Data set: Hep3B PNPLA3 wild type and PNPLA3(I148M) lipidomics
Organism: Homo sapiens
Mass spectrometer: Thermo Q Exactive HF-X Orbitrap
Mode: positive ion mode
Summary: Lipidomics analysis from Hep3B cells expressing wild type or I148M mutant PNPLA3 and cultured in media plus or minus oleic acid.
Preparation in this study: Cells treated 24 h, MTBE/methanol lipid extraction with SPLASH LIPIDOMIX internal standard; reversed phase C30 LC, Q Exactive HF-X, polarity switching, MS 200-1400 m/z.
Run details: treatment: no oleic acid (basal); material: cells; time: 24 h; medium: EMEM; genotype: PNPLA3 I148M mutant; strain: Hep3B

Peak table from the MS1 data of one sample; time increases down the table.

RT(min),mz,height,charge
19.46,958.7840,1.8e6,-
19.46,1485.0514,9.7e5,1
19.46,1048.8318,7.2e5,1
19.48,951.7401,5.8e6,1
19.48,967.7137,2.4e6,1
19.48,391.2837,5.9e5,-
19.49,941.6990,5.4e6,1
19.49,976.7947,3.0e6,1
19.49,1565.4121,2.2e6,1
19.49,1548.3835,1.3e6,1
19.49,1002.8115,1.2e6,1
19.49,887.7089,1.2e6,1
19.49,1001.7557,1.1e6,1
19.49,761.5865,9.7e5,-
19.49,882.8073,8.3e5,-
19.49,1368.9908,7.9e5,1
19.49,813.6845,7.8e5,-
19.51,856.7384,4.6e6,1
19.51,837.6929,1.4e6,1
19.51,962.8127,1.1e6,1
19.51,931.9152,7.4e5,1
19.51,681.5951,7.1e5,-
19.51,888.7642,6.0e5,-
19.51,861.6942,5.4e5,-
19.52,968.9162,2.3e6,1
19.52,951.8829,1.6e6,1
19.52,863.7103,9.9e5,-
19.54,1395.0061,2.3e6,1
19.54,584.4729,1.2e6,-
19.54,1010.8179,9.8e5,1
19.54,975.7419,8.8e5,1
19.54,914.7290,5.7e5,-
19.54,979.7619,5.6e5,-
19.54,674.6187,5.2e5,-
19.55,1403.9959,1.0e6,1
19.55,1451.9898,9.0e5,1
19.55,688.5202,8.9e5,-
19.55,338.3414,8.5e5,-
19.55,856.7953,6.5e5,-
19.55,1425.9766,5.1e5,-
19.57,1421.0201,4.8e6,1
19.57,984.8024,1.7e6,1
19.57,1377.9812,6.2e5,-
19.58,977.7539,2.2e6,1
19.58,1250.1365,1.2e6,1
19.58,1267.1608,1.2e6,1
19.58,993.7280,8.3e5,1
19.58,1028.8279,7.3e5,-
19.58,878.7216,6.9e5,-
19.58,905.6885,4.8e5,-
19.60,917.6982,3.8e6,1
19.60,865.6683,2.7e6,1
19.60,969.8350,1.4e6,1
19.60,384.3251,1.0e6,-
19.60,597.4872,9.4e5,1
19.60,938.8157,9.4e5,1
19.60,1750.4950,8.1e5,-
19.60,864.7139,5.3e5,-
19.60,645.4972,5.0e5,-
19.61,703.6255,5.9e6,-
19.61,891.6836,4.3e6,1
19.61,926.7806,3.7e6,1
19.61,952.7968,3.1e6,1
19.61,928.7430,2.6e6,1
19.61,1430.0083,1.7e6,1
19.61,1456.0248,1.5e6,1
19.61,901.7698,1.3e6,-
19.61,599.5032,1.1e6,-
19.61,1723.4753,1.0e6,-
19.61,944.7175,1.0e6,-
19.61,878.3136,7.3e5,-
19.61,887.7837,7.0e5,-
19.61,863.2919,6.3e5,-
19.61,986.8847,6.1e5,-
19.63,958.7848,2.4e6,1
19.63,625.5184,1.0e6,-
19.63,1001.8229,9.6e5,-
19.63,1478.0052,8.7e5,1
19.63,880.7477,8.5e5,-
19.63,986.8098,7.0e5,-
19.64,683.6564,1.8e6,-
19.64,1673.4594,1.6e6,1
19.64,399.2502,5.6e5,-
19.64,350.3259,5.3e5,-
19.66,841.6678,5.6e6,-
19.66,383.3302,2.1e6,-
19.66,1647.4432,1.2e6,1
19.66,604.5375,1.1e6,-
19.66,939.7395,9.9e5,-
19.67,759.6723,2.2e6,1
19.67,820.8289,1.9e6,-
19.67,419.3149,1.5e6,-
19.67,804.7795,1.4e6,-
19.67,394.3523,9.0e5,-
19.67,1618.3569,7.5e5,-
19.67,723.5104,7.2e5,-
19.67,825.6482,5.9e5,-
19.68,815.6521,6.0e6,1
19.68,913.7247,2.7e6,1
19.68,520.5085,2.4e6,1
19.68,214.3661,1.8e6,-
19.68,1628.3988,1.7e6,1
19.68,747.6624,1.0e6,-
19.68,512.3004,8.2e5,-
19.68,964.7970,6.8e5,-
19.68,579.5252,6.8e5,-
19.68,400.3210,5.1e5,-
19.70,1623.4435,5.7e6,1
19.70,876.7635,4.9e6,1
19.70,1576.3669,3.0e6,1
19.70,1602.3790,2.1e6,1
19.70,788.2112,2.0e6,-
19.70,801.3151,1.7e6,-
19.70,837.7715,1.7e6,-
19.70,512.4155,1.4e6,-
19.70,719.6487,1.2e6,-
19.70,302.7901,7.9e5,-
19.70,424.3627,5.8e5,-
19.71,1545.3970,5.9e6,1
19.71,824.7332,5.0e6,1
19.71,789.6368,3.8e6,1
19.71,1550.3523,2.9e6,1
19.71,842.6712,2.9e6,1
19.71,1519.3809,2.4e6,-
19.71,700.6061,1.7e6,-
19.71,813.9060,1.5e6,-
19.71,827.6572,1.5e6,-
19.71,906.8471,1.3e6,-
19.71,968.8827,1.3e6,-
19.71,774.9760,1.1e6,-
19.71,802.3286,1.1e6,-
19.71,929.6990,1.0e6,-
19.71,1593.3455,9.4e5,-
19.71,1500.0719,9.1e5,-
19.71,1435.0360,8.3e5,-
19.71,205.1858,7.4e5,-
19.71,205.1810,7.2e5,-
19.71,814.8973,7.0e5,-
19.71,839.5974,5.8e5,-
19.73,214.3627,2.0e6,-
19.73,672.5250,1.2e6,-
19.73,468.3890,9.3e5,-
19.73,1654.4126,9.2e5,-
19.73,679.6342,8.5e5,-
19.73,452.3943,7.9e5,-
19.73,904.7868,7.1e5,-
19.73,904.6790,6.3e5,-
19.73,205.0746,5.3e5,-
19.73,285.2421,4.8e5,-
19.74,961.8034,2.2e6,-
19.74,614.4836,1.8e6,-
19.74,743.6766,6.0e5,-
19.76,1649.4585,2.6e6,1
19.76,601.5182,2.5e6,1
19.76,1462.0554,1.2e6,-
19.76,807.7262,1.2e6,-
19.76,1436.0400,8.0e5,-
19.76,420.3318,5.2e5,-
19.77,852.7129,6.5e6,-
19.77,867.6836,3.5e6,-
19.77,573.4872,3.4e6,-
19.77,903.7836,2.4e6,-
19.77,1675.4694,2.1e6,1
19.77,623.5027,1.3e6,-
19.77,1655.4169,1.0e6,-
19.77,889.8034,9.6e5,-
19.77,546.2842,6.5e5,-
19.77,932.8643,4.8e5,-
19.79,917.6988,3.0e6,-
19.79,952.7951,2.5e6,1
19.79,1725.4893,1.8e6,1
19.79,824.7520,1.1e6,-
19.79,1705.4313,1.0e6,1
19.79,1802.5256,9.0e5,-
19.79,1680.4270,7.4e5,1
19.79,224.1884,5.4e5,-
19.80,1699.4757,1.6e6,1
19.80,597.4869,1.0e6,1
19.80,846.8275,7.7e5,-
19.80,313.1430,7.3e5,-
19.80,1730.4398,5.7e5,1
19.82,902.7811,3.4e6,-
19.82,891.6833,2.6e6,1
19.82,1267.1617,2.6e6,1
19.82,1250.1349,2.4e6,1
19.82,868.6869,2.4e6,-
19.82,894.7539,1.8e6,1
19.82,927.7873,1.4e6,-
19.82,782.5675,4.8e5,-
19.83,746.6575,3.3e6,-
19.83,853.7164,2.1e6,1
19.83,574.4909,1.1e6,-
19.83,1051.8473,9.9e5,1
19.83,1054.8446,9.3e5,-
19.83,1029.7869,9.3e5,1
19.83,986.8821,6.5e5,-
19.83,681.4842,5.8e5,-
19.83,808.7833,5.8e5,-
19.85,1003.7724,3.7e6,1
19.85,1019.7457,1.4e6,1
